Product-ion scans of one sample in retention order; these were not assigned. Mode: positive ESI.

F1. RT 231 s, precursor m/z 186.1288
>50%: 163.1154; 186.1301. 15-50%: 181.1239. 4-15%: 107.0489; 117.0723; 127.0972; 145.1064; 147.0905; 164.1146; 165.1167; 182.1337.

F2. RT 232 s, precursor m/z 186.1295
>50%: 163.1147; 186.1323. 15-50%: 145.1059; 181.1258. 4-15%: 121.0676; 127.0928; 128.0899; 161.9691; 164.1180; 167.1089; 181.9451; 182.1259.

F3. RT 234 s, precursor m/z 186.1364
>50%: 163.1142. 15-50%: 127.0904; 145.1039; 181.1232. 4-15%: 83.0819; 93.0395; 117.0727; 143.9942; 146.9533; 162.1088; 163.9409; 165.1179; 169.0838; 169.1085; 181.9722; 182.1239.

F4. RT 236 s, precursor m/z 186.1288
>50%: 163.1140; 186.1315. 15-50%: 145.1029; 164.1186; 181.1243. 4-15%: 79.0227; 83.0712; 114.9694; 125.9811; 127.0911; 140.9997; 162.9284; 163.1425; 165.1189; 170.0550; 182.1213.

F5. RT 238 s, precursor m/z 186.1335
>50%: 163.1145. 15-50%: 181.1240. 4-15%: 127.0948; 145.1017; 164.1103.

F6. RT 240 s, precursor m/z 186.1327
>50%: 163.1139; 181.1251; 186.1303. 15-50%: 145.1055; 164.1201. 4-15%: 79.0239; 98.9766; 103.0560; 127.0948; 143.9975; 163.0831; 169.9180; 182.1342.

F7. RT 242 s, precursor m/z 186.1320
>50%: 163.1136; 186.1289. 15-50%: 127.0952; 145.1020; 181.1219. 4-15%: 109.1007; 135.0917; 169.0813; 182.1313.

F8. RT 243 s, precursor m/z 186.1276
>50%: 163.1151; 186.1297. 15-50%: 181.1238. 4-15%: 107.0514; 127.0941; 145.1078; 164.1159.

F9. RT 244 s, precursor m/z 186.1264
>50%: 163.1148; 186.1292. 15-50%: 164.1145; 181.1240. 4-15%: 95.0190; 121.0714; 127.0949; 145.1032; 155.1026; 179.9831; 182.1229. <4%: 99.0613; 164.0636; 183.1191.

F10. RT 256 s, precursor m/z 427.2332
>50%: 180.1073; 199.1504; 237.1346; 257.1169; 267.1214; 299.0852; 374.8446. 15-50%: 193.1139; 199.0902; 273.8606; 288.1381; 367.1037; 369.1935; 408.3439.

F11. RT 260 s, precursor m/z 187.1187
>50%: 163.1153; 187.1201. 15-50%: 177.0523; 181.1203. 4-15%: 128.0938; 145.1022; 145.9281; 170.1234; 181.9518.

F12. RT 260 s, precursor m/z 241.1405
>50%: 241.1407. 15-50%: 241.1014. 4-15%: 241.1907.

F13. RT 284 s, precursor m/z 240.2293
>50%: 240.2309. 15-50%: 113.9913; 125.0290; 134.0117; 159.9977; 221.1548; 234.0693.

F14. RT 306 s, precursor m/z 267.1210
>50%: 119.0473. 15-50%: 113.0586; 120.0538; 180.0547; 215.1782; 249.1048. 4-15%: 91.0535; 112.0545; 249.1860.

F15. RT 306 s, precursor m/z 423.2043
>50%: 423.2033. 4-15%: 84.0863; 97.0982; 153.0630; 167.0757; 205.1328; 220.0955; 283.0397; 302.9883; 303.1442; 332.9319; 353.2508; 381.0274. <4%: 186.0047; 326.0593; 372.2285; 418.2179.

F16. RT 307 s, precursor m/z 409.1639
>50%: 409.1662. 4-15%: 139.0817; 140.0435; 167.1004; 276.0812; 319.1619; 322.9955; 347.2555; 383.1707; 389.2357; 407.2489; 407.4798. <4%: 255.1717; 264.2039; 267.1219; 326.7536; 343.1307; 348.1855; 349.9827; 356.9791; 407.1864.

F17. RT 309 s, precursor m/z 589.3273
>50%: 227.1253; 401.2092; 553.3061; 571.3081. 15-50%: 99.0793; 125.0955; 171.1005; 189.1070; 208.0987; 213.1143; 228.1262; 259.0903; 274.1004; 339.0178; 365.1797; 383.2016; 384.2296; 415.2365; 426.2087; 429.2444; 456.1707; 535.2784; 541.0142; 541.9900; 554.2961; 572.3149; 578.8215; 587.3234.

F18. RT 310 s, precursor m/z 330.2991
>50%: 294.2761; 330.2943. 15-50%: 249.2536; 259.0942; 264.2710; 265.2706; 295.2812; 313.2968. 4-15%: 169.1194; 180.0139; 191.0227; 198.0833; 199.1288; 207.1678; 211.1715; 229.2256; 269.1871; 282.2791; 293.0671; 298.3622; 312.2925; 312.8214.

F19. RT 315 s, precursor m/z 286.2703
>50%: 268.2611. 4-15%: 126.1379; 175.1525; 205.1571; 250.2533; 269.1795; 269.2661; 269.2974; 270.2657; 286.2698.

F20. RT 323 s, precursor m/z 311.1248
>50%: 311.1276. 15-50%: 142.9409. 4-15%: 93.0712; 173.0956; 223.1384; 226.1107; 234.1804; 251.2069; 258.2329; 263.8599; 268.2554; 270.1421; 277.2135. <4%: 143.8784.

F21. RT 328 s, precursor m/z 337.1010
>50%: 337.1033. 4-15%: 123.0791; 137.0912; 161.0911; 262.1104; 297.1448; 302.2239; 313.2128; 331.1523; 335.1753; 335.2166; 335.2640.

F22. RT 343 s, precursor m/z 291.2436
>50%: 95.0900; 141.1007; 195.1000; 206.0161; 219.1745; 264.1348; 275.1882; 275.2528. 15-50%: 167.1184; 183.8470; 234.8050; 263.8386.

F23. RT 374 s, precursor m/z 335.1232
>50%: 335.1208. 15-50%: 295.1710; 313.1504; 333.3357. 4-15%: 93.0686; 142.0866; 199.1164; 251.9842; 274.1874; 299.1093; 307.2390; 333.0121; 333.2048. <4%: 319.0166.

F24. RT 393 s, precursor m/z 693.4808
>50%: 693.4793. 4-15%: 107.0879. <4%: 95.0572; 160.1177; 165.0990; 171.1022; 197.0814; 199.1242; 270.9971; 285.1762; 287.0773; 291.1917; 341.1492; 357.1948; 389.2844; 391.3027; 403.2583; 465.2393; 503.3013; 553.4291; 605.4365; 617.3488; 633.3229; 674.4734; 675.4134; 684.7729; 690.5118; 691.5164.

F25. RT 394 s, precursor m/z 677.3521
>50%: 677.3521. 15-50%: 557.4023. 4-15%: 303.1824; 307.2278; 558.4118; 577.4160. <4%: 173.1279; 195.0903; 278.1997; 292.2418; 316.0219; 323.1989; 326.3744; 337.2059; 367.2974; 369.2798; 417.2987; 451.2035; 455.3435; 475.2657; 489.3403; 491.3083; 561.3265; 574.4630; 597.4082; 597.4509; 609.2286; 637.3033.

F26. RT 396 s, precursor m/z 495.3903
>50%: 133.0865; 495.3932. 15-50%: 174.1367; 178.1154; 205.0389; 213.2190; 257.2382; 259.1069; 260.1740; 273.1860; 283.1891; 292.2069; 301.2757; 327.1996; 455.1969; 460.2303; 493.3315. 4-15%: 183.1370; 233.1517; 286.1872; 345.4162; 373.0649; 456.3506; 477.3903; 479.2836; 481.3434; 491.8256; 492.3486.

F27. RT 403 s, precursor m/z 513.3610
>50%: 513.3611. 4-15%: 163.1535; 167.1075; 203.1783; 217.1538; 242.1129; 249.1375; 260.1817; 269.1550; 282.0515; 283.1584; 289.1883; 299.1635; 306.0880; 351.2368; 397.2689; 399.2888; 441.1975; 511.2783; 511.3398. <4%: 133.0862; 247.1676; 303.1944; 327.1846; 413.2899; 456.3098; 479.3682; 481.3360.

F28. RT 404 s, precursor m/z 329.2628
>50%: 219.2060; 237.2204. 15-50%: 99.0789; 109.0261; 113.0951; 123.1150; 139.1089; 155.0189; 171.1086; 188.1465; 207.1203; 217.0845; 267.1203; 270.2731; 293.2461. 4-15%: 137.1243; 143.1029; 167.1412; 169.1923; 256.2340; 311.2569.

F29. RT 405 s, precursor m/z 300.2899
>50%: 300.2926. 4-15%: 95.0881; 116.0787; 281.2440; 283.1176; 283.2611. <4%: 81.0737; 127.1140; 137.1393; 207.1752; 239.2353; 245.2331; 248.0046; 250.9489; 284.1610.

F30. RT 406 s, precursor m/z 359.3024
>50%: 299.2686; 359.3039. 15-50%: 95.0863; 97.0119; 109.0972; 115.0793; 120.0846; 149.1283; 163.1466; 176.1423; 183.0956; 185.0827; 189.1679; 229.2040; 260.2418; 268.2997; 277.2189; 286.2195; 298.1712; 300.2704. 4-15%: 107.0841; 299.1872; 299.8878; 321.1203; 357.3489.

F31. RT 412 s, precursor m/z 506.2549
>50%: 105.0719; 249.1107; 369.1776; 489.2314. 15-50%: 106.0724; 250.1152; 490.2352. 4-15%: 133.0967; 143.1053; 163.1468; 167.0933; 171.1103; 174.0984; 175.1285; 179.0270; 191.1709; 209.1327; 235.1168; 281.1372; 367.1527; 370.1698; 383.1617; 384.1526; 408.3714; 453.3301; 455.1219; 469.3280; 491.2435.

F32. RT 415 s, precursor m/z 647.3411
>50%: 647.3431. 4-15%: 527.3888; 529.3981; 567.4487; 645.3758. <4%: 111.0790; 239.0872; 249.2126; 255.1356; 255.1637; 279.1913; 283.1113; 291.2346; 303.2759; 335.2193; 345.2040; 421.3516; 447.1659; 470.2659; 483.3702; 489.3263; 519.1045; 528.4011; 567.3850; 568.4532; 617.4089; 645.3240; 645.4514.

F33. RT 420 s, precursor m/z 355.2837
>50%: 331.3023. 15-50%: 137.0960; 313.2910; 332.3050; 349.3100. 4-15%: 101.0416; 135.0876; 204.0812; 231.2063; 246.2283; 263.2294; 263.2511; 270.8073; 273.2191; 285.2706; 296.1503; 308.8968; 314.2853; 333.3004; 335.3026; 339.2736; 353.2544; 353.2773.

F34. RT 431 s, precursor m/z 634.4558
>50%: 634.4595. 4-15%: 189.1140; 600.4304; 631.3642. <4%: 125.0960; 159.1171; 168.0855; 177.1667; 216.1824; 237.1246; 259.1453; 274.1483; 275.1228; 276.1149; 283.1743; 291.1165; 295.1743; 309.1369; 327.1543; 343.2736; 448.3159; 474.3591; 482.3619; 508.3226; 519.3383; 554.4654; 585.4182; 615.4246.

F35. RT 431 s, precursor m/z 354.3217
>50%: 331.3045; 354.3204. 15-50%: 101.0409; 131.0890; 313.2958. 4-15%: 98.0452; 102.0534; 111.0633; 113.0769; 147.0878; 151.1050; 230.1398; 265.2520; 279.1554; 285.2546; 308.1351; 310.0411; 314.2908; 315.2967; 331.2655; 332.3085; 333.1529; 333.2970; 349.3295; 350.6933. <4%: 179.0702; 317.2910.

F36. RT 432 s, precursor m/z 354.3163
>50%: 331.3021; 354.3199. 15-50%: 313.2894. 4-15%: 93.0416; 95.0893; 99.0611; 99.1188; 117.0690; 131.0882; 142.0599; 153.1600; 271.0604; 295.2738; 296.2878; 309.1710; 324.3217; 329.2868; 332.3084; 333.2980; 334.2974; 339.3406; 349.3239; 350.3029; 352.2905. <4%: 352.1377.

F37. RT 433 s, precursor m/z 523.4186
>50%: 89.0576; 133.0867; 479.3893. 15-50%: 93.0638; 95.0492; 95.0803; 107.0627; 134.0883; 143.1085; 149.0979; 165.0908; 168.0423; 177.1121; 182.0880; 198.2288; 221.1378; 231.1629; 233.1102; 261.1968; 283.1826; 305.1516; 317.2794; 329.3027; 391.3355; 435.3645; 459.4051; 481.3135; 505.3345.

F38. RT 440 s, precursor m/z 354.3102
>50%: 331.3042. 15-50%: 313.2911; 332.3033; 349.3124. 4-15%: 75.0240; 77.0060; 79.0218; 85.0454; 95.0154; 100.0629; 101.0427; 131.0923; 187.1592; 265.2402; 270.2809; 289.2550; 314.2888; 329.2835; 335.2751; 337.1981; 338.3419; 351.3140.

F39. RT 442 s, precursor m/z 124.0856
>50%: 124.0866. 15-50%: 124.0398. 4-15%: 123.0910; 123.8349. <4%: 124.1569.

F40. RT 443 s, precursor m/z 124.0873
>50%: 124.0853. 15-50%: 124.0366. 4-15%: 123.0890. <4%: 124.2792.

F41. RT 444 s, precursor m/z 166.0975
>50%: 166.0952. 15-50%: 124.0843. <4%: 138.1295.

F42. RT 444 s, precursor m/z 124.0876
>50%: 124.0862. 4-15%: 123.0781; 124.0381.

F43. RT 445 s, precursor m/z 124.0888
>50%: 124.0868. 15-50%: 124.0373. 4-15%: 123.0911. <4%: 122.9694.

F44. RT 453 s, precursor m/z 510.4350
>50%: 493.4123; 510.4407. 15-50%: 133.0861; 494.4102. 4-15%: 117.0908; 119.0856; 173.0967; 177.1088; 178.1181; 185.1330; 201.1672; 211.2413; 239.2378; 257.1773; 257.2429; 284.1820; 325.2825; 343.3291; 371.2722; 411.2679; 437.2908; 439.3582; 453.3577; 455.3079; 473.3516; 474.3744; 507.3616; 508.3649.

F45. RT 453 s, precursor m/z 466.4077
>50%: 449.3858. 15-50%: 239.1492; 450.3860; 466.4133. 4-15%: 111.0872; 124.0502; 133.0868; 171.0960; 177.1087; 210.1209; 211.2421; 249.1019; 287.2529; 299.2995; 423.1504; 451.3920.

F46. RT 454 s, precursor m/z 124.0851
>50%: 124.0873. 4-15%: 107.0847.

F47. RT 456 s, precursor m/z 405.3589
>50%: 195.1253. 15-50%: 106.0724; 151.1022; 153.0484; 177.1132; 283.2583; 287.1220; 299.2872; 309.0866; 369.0520; 403.2743. 4-15%: 107.0692; 133.0862; 210.2016; 315.1908; 370.0710; 387.3228.

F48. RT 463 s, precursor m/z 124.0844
>50%: 124.0863. 4-15%: 97.0751.

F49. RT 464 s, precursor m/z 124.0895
>50%: 124.0869. 4-15%: 123.0912; 124.0370.

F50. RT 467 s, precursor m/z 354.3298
>50%: 331.3029. 15-50%: 332.3024. 4-15%: 99.0613; 100.0639; 111.0600; 111.1187; 113.0746; 118.0762; 121.0636; 122.0659; 132.0950; 167.1786; 201.1792; 215.1783; 296.1366; 313.2905.

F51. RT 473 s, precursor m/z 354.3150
>50%: 331.3015; 354.3148. 15-50%: 97.0492; 313.2899; 332.3018. 4-15%: 77.0056; 99.0637; 101.0413; 107.0508; 117.0767; 145.1063; 147.0789; 161.0961; 263.1036; 314.2936; 333.2960; 349.3079.

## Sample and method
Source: Homo sapiens
Instrument: maXis
Preparation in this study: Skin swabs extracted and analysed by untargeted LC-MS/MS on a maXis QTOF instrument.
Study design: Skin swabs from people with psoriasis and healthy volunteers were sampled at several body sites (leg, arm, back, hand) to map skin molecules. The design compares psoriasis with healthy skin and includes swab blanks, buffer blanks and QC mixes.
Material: skin swab
Clinical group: healthy
Dataset: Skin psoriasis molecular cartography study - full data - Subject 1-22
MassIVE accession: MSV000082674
